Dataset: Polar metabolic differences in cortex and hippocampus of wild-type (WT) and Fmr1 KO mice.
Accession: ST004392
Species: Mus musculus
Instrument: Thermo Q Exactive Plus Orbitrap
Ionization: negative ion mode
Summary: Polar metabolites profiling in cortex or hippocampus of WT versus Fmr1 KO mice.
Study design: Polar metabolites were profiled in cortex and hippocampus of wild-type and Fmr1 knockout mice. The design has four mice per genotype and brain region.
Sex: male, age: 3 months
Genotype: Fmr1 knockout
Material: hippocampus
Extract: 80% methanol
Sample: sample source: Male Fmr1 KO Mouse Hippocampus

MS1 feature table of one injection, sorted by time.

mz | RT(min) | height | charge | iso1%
227.015 | 7.99 | 7.6e4 | - | -
406.011 | 7.99 | 7.2e4 | - | -
125.000 | 7.99 | 6.2e4 | - | -
213.016 | 7.99 | 5.0e4 | - | -
234.696 | 7.99 | 4.2e4 | - | -
320.100 | 7.99 | 3.0e4 | - | -
345.986 | 7.99 | 7.4e4 | - | -
346.015 | 7.99 | 6.9e4 | - | -
386.035 | 7.99 | 4.6e4 | - | -
428.109 | 7.99 | 3.5e4 | - | -
147.029 | 8.01 | 3.2e5 | - | -
128.034 | 8.01 | 2.6e5 | - | -
226.048 | 8.01 | 2.1e5 | - | -
576.031 | 8.01 | 1.3e5 | 1 | 23
86.514 | 8.01 | 1.2e5 | - | -
349.063 | 8.01 | 1.2e5 | - | -
159.065 | 8.01 | 1.1e5 | - | -
698.079 | 8.01 | 8.5e4 | 1 | 28
346.126 | 8.01 | 8.3e4 | - | -
232.082 | 8.01 | 7.7e4 | - | -
77.014 | 8.01 | 7.5e4 | - | -
715.101 | 8.01 | 5.7e4 | - | -
950.222 | 8.01 | 4.9e4 | - | -
278.054 | 8.01 | 4.4e4 | - | -
254.933 | 8.01 | 4.0e4 | - | -
103.058 | 8.01 | 3.4e4 | - | -
157.126 | 8.01 | 3.0e4 | - | -
368.037 | 8.02 | 1.3e5 | - | -
425.036 | 8.02 | 9.6e4 | - | -
346.103 | 8.02 | 6.5e4 | - | -
96.968 | 8.04 | 3.1e5 | - | -
130.050 | 8.04 | 1.4e5 | - | -
299.105 | 8.04 | 3.8e4 | - | -
220.146 | 8.04 | 3.7e4 | - | -
406.022 | 8.04 | 1.6e5 | 1 | 17
168.035 | 8.06 | 2.1e5 | - | -
211.001 | 8.06 | 2.0e5 | - | -
319.100 | 8.06 | 1.2e5 | - | -
542.059 | 8.06 | 8.9e4 | - | -
255.032 | 8.06 | 5.0e4 | - | -
158.846 | 8.06 | 4.3e4 | - | -
126.055 | 8.06 | 3.5e4 | - | -
173.117 | 8.06 | 3.1e4 | - | -
215.032 | 8.06 | 3.0e4 | - | -
554.211 | 8.06 | 6.9e4 | - | -
345.844 | 8.06 | 6.3e4 | - | -
188.020 | 8.08 | 1.5e5 | - | -
346.267 | 8.08 | 6.7e4 | - | -
168.042 | 8.08 | 5.6e4 | - | -
89.045 | 8.08 | 4.1e4 | - | -
186.114 | 8.08 | 3.7e4 | - | -
167.011 | 8.08 | 3.6e4 | - | -
211.083 | 8.08 | 3.5e4 | - | -
241.072 | 8.08 | 3.4e4 | - | -
362.102 | 8.09 | 8.0e4 | - | -
346.097 | 8.09 | 6.5e4 | - | -
346.122 | 8.09 | 5.8e4 | - | -
297.108 | 8.11 | 1.2e5 | - | -
209.989 | 8.11 | 1.1e5 | - | -
88.012 | 8.11 | 8.9e4 | - | -
170.041 | 8.11 | 7.8e4 | - | -
163.061 | 8.11 | 7.7e4 | - | -
346.009 | 8.11 | 5.0e4 | - | -
739.265 | 8.11 | 4.7e4 | - | -
164.115 | 8.11 | 3.8e4 | - | -
477.125 | 8.11 | 2.6e5 | 1 | 19
559.248 | 8.11 | 7.5e4 | - | -
187.097 | 8.13 | 3.0e5 | - | -
794.176 | 8.13 | 1.6e5 | - | -
173.081 | 8.13 | 1.6e5 | - | -
130.056 | 8.13 | 1.0e5 | - | -
284.117 | 8.13 | 5.9e4 | - | -
88.029 | 8.13 | 5.1e4 | - | -
74.992 | 8.13 | 3.0e4 | - | -
346.090 | 8.13 | 7.5e4 | - | -
690.317 | 8.13 | 6.5e4 | - | -
428.178 | 8.13 | 3.0e4 | - | -
152.043 | 8.15 | 2.5e5 | - | -
608.195 | 8.15 | 2.5e5 | 1 | 22
139.983 | 8.15 | 2.3e5 | - | -
499.108 | 8.15 | 2.1e5 | - | -
131.058 | 8.15 | 1.9e5 | - | -
558.065 | 8.15 | 1.1e5 | 1 | 20
229.000 | 8.15 | 8.0e4 | - | -
358.415 | 8.15 | 5.2e4 | - | -
96.019 | 8.15 | 4.6e4 | - | -
175.115 | 8.15 | 4.3e4 | - | -
865.300 | 8.15 | 3.5e4 | - | -
649.304 | 8.16 | 4.6e4 | - | -
515.082 | 8.16 | 3.9e4 | - | -
97.027 | 8.18 | 1.4e5 | - | -
146.024 | 8.18 | 9.5e4 | - | -
341.150 | 8.18 | 8.8e4 | - | -
304.078 | 8.18 | 8.2e4 | - | -
654.340 | 8.18 | 8.0e4 | - | -
414.171 | 8.18 | 7.7e4 | 1 | 23
168.017 | 8.18 | 6.2e4 | - | -
162.957 | 8.18 | 6.1e4 | - | -
186.019 | 8.18 | 5.7e4 | - | -
189.131 | 8.18 | 3.5e4 | - | -
435.173 | 8.18 | 3.2e4 | - | -
199.133 | 8.18 | 3.0e4 | - | -
231.098 | 8.18 | 2.5e5 | - | -
392.201 | 8.18 | 1.2e5 | - | -
345.849 | 8.18 | 6.0e4 | - | -
241.079 | 8.18 | 3.1e4 | - | -
124.987 | 8.20 | 2.2e5 | - | -
402.165 | 8.20 | 1.2e5 | 1 | 21
299.088 | 8.20 | 1.1e5 | - | -
523.271 | 8.20 | 7.6e4 | - | -
192.990 | 8.20 | 5.6e4 | - | -
215.128 | 8.20 | 4.1e4 | - | -
795.177 | 8.20 | 3.9e4 | - | -
500.111 | 8.20 | 3.8e4 | - | -
174.076 | 8.20 | 2.9e4 | - | -
663.106 | 8.22 | 3.0e5 | - | -
88.036 | 8.22 | 2.8e5 | - | -
88.044 | 8.22 | 6.5e4 | - | -
385.146 | 8.22 | 5.5e4 | - | -
153.091 | 8.22 | 4.5e4 | - | -
74.992 | 8.22 | 4.0e4 | - | -
538.271 | 8.22 | 3.3e4 | - | -
407.201 | 8.23 | 4.0e4 | - | -
88.042 | 8.25 | 3.1e5 | - | -
215.114 | 8.25 | 1.2e5 | - | -
378.105 | 8.25 | 1.1e5 | - | -
83.024 | 8.25 | 1.1e5 | - | -
97.039 | 8.25 | 8.0e4 | - | -
145.117 | 8.25 | 7.7e4 | - | -
110.035 | 8.25 | 7.3e4 | - | -
157.051 | 8.25 | 7.3e4 | - | -
314.088 | 8.25 | 6.8e4 | - | -
132.065 | 8.25 | 6.5e4 | - | -
429.170 | 8.25 | 6.3e4 | - | -
145.003 | 8.25 | 5.9e4 | - | -
254.015 | 8.25 | 4.6e4 | - | -
262.135 | 8.25 | 4.5e4 | - | -
127.075 | 8.25 | 4.3e4 | - | -
146.081 | 8.25 | 4.1e4 | - | -
232.102 | 8.25 | 3.1e4 | - | -
346.120 | 8.25 | 6.7e4 | - | -
346.102 | 8.25 | 4.5e4 | - | -
257.078 | 8.27 | 2.8e5 | - | -
302.100 | 8.27 | 1.9e5 | 1 | 16
132.056 | 8.27 | 1.6e5 | - | -
88.066 | 8.27 | 6.5e4 | - | -
118.040 | 8.27 | 5.8e4 | - | -
86.023 | 8.27 | 5.8e4 | - | -
209.030 | 8.27 | 5.8e4 | - | -
108.019 | 8.27 | 5.3e4 | - | -
107.024 | 8.27 | 4.9e4 | - | -
130.040 | 8.27 | 4.6e4 | - | -
125.017 | 8.27 | 4.2e4 | - | -
241.012 | 8.27 | 4.1e4 | - | -
73.568 | 8.27 | 3.8e4 | - | -
100.039 | 8.27 | 3.5e4 | - | -
444.171 | 8.28 | 3.0e4 | - | -
126.010 | 8.30 | 3.0e5 | - | -
101.071 | 8.30 | 2.8e5 | - | -
337.089 | 8.30 | 2.5e5 | - | -
84.044 | 8.30 | 1.3e5 | - | -
284.089 | 8.30 | 1.0e5 | - | -
276.131 | 8.30 | 7.5e4 | - | -
168.014 | 8.30 | 6.5e4 | - | -
302.055 | 8.30 | 6.0e4 | - | -
173.117 | 8.30 | 4.1e4 | - | -
199.133 | 8.30 | 3.9e4 | - | -
113.047 | 8.30 | 3.8e4 | - | -
386.147 | 8.30 | 3.5e4 | - | -
100.075 | 8.30 | 3.5e4 | - | -
433.113 | 8.30 | 3.0e4 | - | -
493.053 | 8.30 | 1.3e5 | 1 | 17
277.059 | 8.30 | 1.2e5 | - | -
364.091 | 8.30 | 8.1e4 | - | -
307.067 | 8.30 | 4.0e4 | - | -
298.101 | 8.30 | 3.9e4 | - | -
423.115 | 8.30 | 3.3e4 | - | -
299.025 | 8.30 | 3.0e4 | - | -
170.045 | 8.32 | 3.2e5 | - | -
144.066 | 8.32 | 3.1e5 | - | -
125.034 | 8.32 | 2.7e5 | - | -
313.113 | 8.32 | 1.3e5 | 1 | 16
249.055 | 8.32 | 1.1e5 | - | -
336.106 | 8.32 | 8.8e4 | - | -
490.150 | 8.32 | 8.7e4 | - | -
243.062 | 8.32 | 7.3e4 | - | -
78.965 | 8.32 | 7.2e4 | - | -
299.100 | 8.32 | 6.2e4 | - | -
514.108 | 8.32 | 5.5e4 | - | -
99.055 | 8.32 | 5.5e4 | - | -
258.081 | 8.32 | 4.6e4 | - | -
507.150 | 8.32 | 4.4e4 | - | -
172.957 | 8.32 | 4.4e4 | - | -
291.131 | 8.32 | 4.3e4 | - | -
321.083 | 8.32 | 3.6e4 | - | -
275.089 | 8.32 | 5.4e4 | - | -
124.020 | 8.34 | 1.9e5 | - | -
298.024 | 8.34 | 1.2e5 | - | -
82.028 | 8.34 | 1.1e5 | - | -
270.077 | 8.34 | 7.1e4 | - | -
